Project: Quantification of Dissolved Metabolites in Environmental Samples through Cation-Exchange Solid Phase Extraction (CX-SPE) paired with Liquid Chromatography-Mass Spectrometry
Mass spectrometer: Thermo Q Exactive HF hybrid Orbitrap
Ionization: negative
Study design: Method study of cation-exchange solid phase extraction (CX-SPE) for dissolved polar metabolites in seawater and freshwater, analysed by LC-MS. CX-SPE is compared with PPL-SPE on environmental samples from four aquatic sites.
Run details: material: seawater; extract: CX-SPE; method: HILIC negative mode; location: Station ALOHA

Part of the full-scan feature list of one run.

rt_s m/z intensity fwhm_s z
463 61.017 1.5e5 7 -
463 119.060 9.3e4 7 -
463 384.080 7.3e4 10 -
463 223.007 4.6e4 13 -
464 183.052 9.8e4 18 -
464 371.219 5.2e4 12 -
465 194.013 1.9e5 13 -
466 194.973 1.1e5 11 -
467 122.085 4.9e4 16 -
468 155.984 8.0e4 17 -
468 212.132 6.3e4 28 -
468 346.872 5.6e4 32 -
468 184.085 5.4e4 15 -
468 173.990 4.9e4 10 -
468 181.986 4.4e4 9 -
469 76.987 4.7e4 8 -
470 79.956 2.8e5 19 -
470 154.025 6.5e4 9 -
470 132.029 6.5e4 17 -
470 124.001 4.6e4 16 -
470 229.072 4.5e4 34 -
471 100.052 8.7e4 17 -
471 134.864 6.5e4 16 -
472 122.035 2.0e5 5 -
472 167.053 1.6e5 20 -
472 109.991 9.7e4 30 -
472 134.972 6.3e4 31 -
474 61.027 6.5e4 18 -
474 184.984 5.7e4 23 -
474 190.991 4.9e4 13 -
475 160.497 8.0e4 15 -
475 119.975 8.0e4 10 -
475 139.998 7.0e4 10 -
476 253.029 6.9e4 11 -
477 122.035 1.1e5 8 -
477 160.018 6.2e4 16 -
478 89.023 1.3e5 52 -
478 102.019 5.0e4 19 -
478 209.934 4.7e4 36 -
479 200.986 1.8e5 24 -
479 331.029 8.4e4 15 -
479 165.010 7.8e4 18 -
480 307.029 6.0e4 14 -
481 108.019 1.1e5 11 -
482 256.029 1.8e5 11 -
482 157.086 5.2e4 27 -
482 69.008 4.9e4 17 -
482 226.010 4.6e4 22 -
484 153.010 5.3e4 14 -
486 167.053 1.5e5 22 -
486 141.000 1.1e5 22 -
487 227.997 1.0e5 10 -
487 160.062 6.0e4 11 -
487 148.062 5.8e4 8 -
487 76.987 5.0e4 19 -
487 104.024 4.7e4 17 -
488 122.035 2.1e5 11 -
488 186.078 1.7e5 11 -
488 65.997 1.3e5 11 -
488 162.078 9.3e4 9 -
488 150.030 4.5e4 17 -
489 202.991 2.7e5 16 2
489 149.046 9.0e4 11 -
490 131.035 2.5e5 10 -
491 90.009 1.6e5 7 -
491 114.935 2.1e5 48 -
491 122.967 1.6e5 86 -
491 149.986 4.9e4 9 -
492 93.045 1.9e5 13 -
492 61.027 6.7e4 19 -
493 125.899 6.2e4 14 -
493 227.182 4.7e4 12 -
493 94.962 4.4e4 16 -
494 137.035 2.7e5 15 -
495 201.113 2.0e5 35 -
496 189.983 1.3e5 12 -
497 244.029 6.7e4 12 -
497 313.932 5.4e4 39 -
499 190.485 4.5e4 6 -
500 190.002 1.3e5 17 -
500 196.991 6.3e4 14 -
501 212.132 6.6e4 32 -
502 136.051 2.2e5 6 -
503 163.896 7.6e4 10 -
503 305.013 6.9e4 16 -
503 253.884 6.0e4 13 -
504 332.860 1.9e5 9 -
504 182.825 1.1e5 7 -
504 290.007 9.4e4 10 -
504 169.849 9.0e4 9 -
504 222.765 5.4e4 8 -
504 227.180 5.3e4 7 -
504 180.827 5.2e4 5 -
505 330.862 1.9e5 12 -
505 292.005 8.3e4 12 -
505 165.894 8.1e4 10 -
506 301.889 1.0e5 6 -
506 255.882 6.7e4 10 -
506 303.887 6.5e4 7 -
506 167.851 5.5e4 9 -
507 212.019 5.1e4 5 -
507 164.992 4.6e4 13 -
509 178.815 5.2e4 19 -
510 116.071 2.3e5 12 -
510 185.012 1.1e5 11 -
510 152.035 1.0e5 23 -
510 175.986 7.0e4 17 -
511 158.046 4.8e4 17 -
512 330.992 2.0e5 15 -
512 221.045 5.9e4 15 -
512 146.045 5.4e4 23 -
513 148.051 3.7e5 7 -
513 131.035 3.6e5 10 -
513 136.051 3.5e5 6 -
513 133.051 3.3e5 6 -
513 124.051 2.7e5 8 -
513 122.035 2.5e5 8 -
513 147.067 2.4e5 8 -
513 95.024 2.3e5 6 -
513 111.055 2.1e5 10 -
513 107.024 2.1e5 5 -
513 65.997 2.1e5 6 -
513 108.019 1.9e5 4 -
513 162.067 1.6e5 8 -
513 198.078 1.6e5 6 -
513 108.056 1.5e5 4 -
513 149.046 1.3e5 7 -
513 121.040 1.3e5 6 -
513 162.078 1.2e5 7 -
513 202.073 1.1e5 8 -
513 152.046 9.9e4 6 -
513 69.008 7.9e4 8 -
513 98.035 6.5e4 32 -
513 151.062 6.3e4 17 -
513 176.082 5.5e4 7 -
513 158.072 5.4e4 35 -
513 140.046 5.0e4 12 -
513 204.089 4.9e4 19 -
513 94.004 4.8e4 7 -
513 94.040 4.5e4 8 -
514 76.987 6.3e4 10 -
514 79.029 4.6e4 6 -
514 104.024 4.5e4 7 -
514 122.071 4.4e4 14 -
515 124.121 3.1e5 13 -
515 167.053 1.4e5 12 -
515 227.997 9.1e4 9 -
515 100.003 6.5e4 7 -
515 84.027 4.7e4 12 -
518 256.086 3.0e5 162 -
518 61.027 6.5e4 7 -
518 227.183 4.7e4 11 -
519 108.044 7.7e4 22 -
520 142.040 4.9e4 37 -
520 95.984 4.4e4 10 -
521 151.025 9.1e4 12 -
521 256.029 6.4e4 13 -
521 94.997 4.9e4 154 -
522 167.001 5.0e4 10 -
523 118.050 4.9e4 39 -
524 61.027 6.8e4 30 -
524 227.181 5.7e4 12 -
525 175.021 4.8e4 13 -
526 130.040 3.7e5 7 -
526 131.035 3.7e5 7 -
526 183.992 2.3e5 13 -
526 147.067 2.2e5 8 -
526 177.078 1.6e5 8 -
526 172.062 1.2e5 9 -
526 190.073 1.2e5 7 -
526 116.934 1.1e5 86 -
526 200.986 1.0e5 17 -
526 133.040 9.3e4 9 -
526 152.046 8.9e4 6 -
526 210.078 7.9e4 23 -
526 210.041 7.9e4 7 -
526 228.089 7.2e4 6 -
526 216.089 7.0e4 8 -
526 158.046 6.1e4 6 -
526 237.090 5.4e4 17 -
526 158.072 5.3e4 15 -
526 155.035 4.8e4 7 -
526 243.100 4.6e4 37 -
526 159.030 4.5e4 25 -
526 126.030 4.5e4 7 -
526 115.029 4.5e4 23 -
527 66.009 3.5e5 5 -
527 118.040 3.1e5 8 -
527 107.043 3.0e5 9 -
527 133.051 2.9e5 7 -
527 95.024 2.6e5 7 -
527 122.035 2.6e5 7 -
527 186.078 2.2e5 8 -
527 138.066 2.2e5 7 -
527 93.008 1.9e5 6 -
527 108.019 1.8e5 7 -
527 149.046 1.6e5 7 -
527 207.066 1.5e5 16 -
527 134.071 1.5e5 7 -
527 90.009 1.4e5 7 -
527 125.035 1.2e5 7 -
527 121.040 1.2e5 8 -
527 198.078 1.2e5 9 -
527 135.067 1.1e5 7 -
527 173.083 1.1e5 29 -
527 160.051 1.0e5 8 -
527 116.024 9.8e4 7 -
527 200.094 9.2e4 12 -
527 76.987 9.0e4 7 -
527 146.035 8.6e4 7 -
527 140.046 7.9e4 4 -
527 119.024 7.6e4 12 -
527 135.056 7.5e4 8 -
527 160.062 7.5e4 4 -
527 76.003 7.4e4 6 -
527 260.052 7.0e4 9 -
527 69.008 6.9e4 7 -
527 109.051 5.8e4 6 -
527 108.039 5.8e4 31 -
527 94.004 5.8e4 6 -
527 79.029 5.5e4 6 -
527 151.051 5.0e4 8 -
527 188.057 4.6e4 7 -
527 150.030 4.6e4 26 -
528 79.956 2.4e5 13 -
528 138.019 1.2e5 34 -
528 162.959 7.2e4 52 -
528 163.076 6.2e4 16 -
528 235.061 6.1e4 14 -
529 116.034 1.8e5 13 -
529 167.053 1.5e5 25 -
529 179.997 8.4e4 12 -
530 156.944 8.7e4 48 -
530 202.499 7.6e4 11 -
530 224.020 6.7e4 9 -
531 305.049 1.5e5 10 -
531 125.899 7.8e4 17 -
532 61.027 6.8e4 6 -
533 111.019 1.1e5 21 -
533 221.045 7.9e4 12 -
533 78.973 4.8e4 149 -
533 207.050 4.5e4 42 -
534 105.018 1.1e5 16 -
535 79.956 3.3e5 24 -
535 217.108 1.5e5 17 -
535 159.968 1.2e5 10 -
535 138.985 8.2e4 8 -
535 311.953 7.1e4 10 -
535 227.176 5.9e4 44 -
537 349.075 6.8e4 9 -
538 61.017 1.2e5 20 -
538 222.964 5.0e4 11 -
538 227.181 4.5e4 8 -
539 61.996 3.1e5 70 -
539 61.027 7.4e4 51 -
539 132.029 6.9e4 12 -
539 182.994 6.4e4 16 -
539 223.061 4.4e4 16 -
539 389.930 4.4e4 9 -
540 61.115 1.8e5 12 -
540 269.046 6.6e4 11 -
541 188.939 7.4e4 96 -
543 102.019 4.7e4 12 -
543 136.936 4.6e4 46 -
544 180.066 9.1e4 9 -
545 173.957 3.6e5 49 1
545 313.932 5.9e4 20 -
546 174.954 2.3e5 50 -
546 78.966 2.1e5 398 -
546 132.029 1.6e5 11 -
546 127.075 1.2e5 17 -
546 194.940 7.9e4 84 -
546 61.003 4.8e4 14 -
546 172.070 4.5e4 15 -
547 312.012 8.7e4 73 -
548 230.013 1.4e5 9 -
548 228.932 5.2e4 23 -
548 297.154 4.4e4 28 -
549 176.997 3.6e5 8 -
549 167.053 1.3e5 66 -
550 114.935 1.8e5 16 -
550 155.946 1.5e5 49 -
550 61.036 5.5e4 8 -
551 61.005 4.6e4 8 -
553 61.115 1.6e5 22 -
553 135.029 1.1e5 16 -
553 211.280 4.9e4 27 -
553 212.875 4.7e4 27 -
554 212.019 5.6e4 6 -
555 287.912 1.5e5 16 -
555 125.096 4.8e4 21 -
555 164.038 4.6e4 21 -
555 178.062 4.5e4 12 -
556 157.025 4.6e4 11 -
556 158.072 4.4e4 10 -
558 93.044 1.5e5 21 -
558 211.931 1.4e5 12 -
558 268.902 8.7e4 19 -
558 364.890 8.3e4 17 -
558 293.013 5.8e4 12 -
559 134.894 3.7e5 10 -
559 224.013 2.5e5 16 1
559 257.939 2.3e5 12 -
559 134.864 2.0e5 12 -
559 259.937 8.9e4 11 -
559 215.056 8.7e4 12 -
559 130.956 8.1e4 8 -
559 76.958 7.3e4 12 -
560 169.833 3.1e5 11 -
560 74.961 1.9e5 11 -
560 114.055 1.0e5 11 -
560 120.093 5.2e4 8 -
560 128.998 4.9e4 6 -
561 94.924 3.5e5 9 -
561 209.934 3.4e5 12 -
561 177.981 3.1e5 8 -
561 121.099 1.6e5 11 -
561 136.891 1.5e5 9 -
561 225.026 6.8e4 5 -
561 417.181 6.6e4 8 -
561 96.921 5.9e4 9 -
561 243.088 5.9e4 39 -
561 191.019 5.9e4 8 -
561 329.125 5.0e4 11 -
561 72.942 4.9e4 5 -
562 132.867 3.5e5 11 -
562 98.966 3.5e5 11 -
562 241.010 3.3e5 11 1
562 167.836 3.0e5 10 -
562 140.071 2.7e5 57 -
562 197.020 1.4e5 11 -
562 304.016 9.3e4 11 -
562 212.928 8.5e4 10 -
562 223.029 7.3e4 6 -
562 336.899 6.9e4 9 -
562 70.945 6.4e4 4 -
562 312.909 6.4e4 8 -
562 135.894 5.2e4 8 -
562 212.016 5.1e4 8 -
562 235.003 4.7e4 12 -
563 171.831 1.6e5 10 -
563 193.050 1.3e5 14 -
563 226.010 1.1e5 15 -
563 136.862 9.2e4 11 -
563 149.060 7.3e4 16 -
563 139.014 5.8e4 15 -
563 306.013 5.7e4 9 -
563 119.946 4.7e4 28 -
563 235.025 4.6e4 8 -
565 136.051 3.1e5 19 -
565 322.064 6.1e4 7 -
565 289.909 6.0e4 16 -
565 243.100 4.4e4 23 -
565 270.899 4.8e4 15 -
565 366.887 4.8e4 18 -
566 284.941 8.7e4 9 -
567 82.960 8.7e4 10 -
568 125.899 9.3e4 16 -
569 114.935 1.6e5 12 -
571 134.035 3.8e5 4 -
571 108.019 1.7e5 4 -
571 116.024 1.2e5 4 -
571 69.008 1.1e5 10 -
571 99.044 7.8e4 22 -
571 212.019 5.7e4 17 -
571 188.093 5.5e4 26 -
571 94.040 4.7e4 4 -
571 155.035 4.6e4 9 -
573 143.034 2.5e5 18 -
574 138.019 1.3e5 33 -
575 179.997 4.8e4 10 -
577 135.044 3.1e5 13 -
577 61.036 6.3e4 20 -
579 114.935 1.7e5 7 -
579 94.962 5.8e4 65 -
580 76.987 5.5e4 8 -
581 215.997 5.9e4 19 -
582 160.062 3.7e5 4 -
582 202.073 3.7e5 4 -
582 177.078 3.6e5 4 -
582 95.024 3.6e5 6 -
582 172.062 3.5e5 4 -
582 108.056 3.3e5 4 -
582 138.066 2.9e5 4 -
582 187.062 2.9e5 4 -
582 178.062 2.6e5 4 -
582 225.089 2.5e5 4 -
582 161.046 2.5e5 4 -
582 97.040 2.5e5 5 -
582 201.078 2.5e5 4 -
582 72.992 2.5e5 4 -
582 185.083 2.4e5 4 -
582 250.037 2.4e5 56 -
582 93.008 2.3e5 4 -
582 190.073 2.3e5 4 -
582 134.072 2.2e5 4 -
582 88.003 2.1e5 6 -
582 84.019 2.1e5 4 -
582 174.078 2.0e5 4 -
582 94.040 2.0e5 6 -
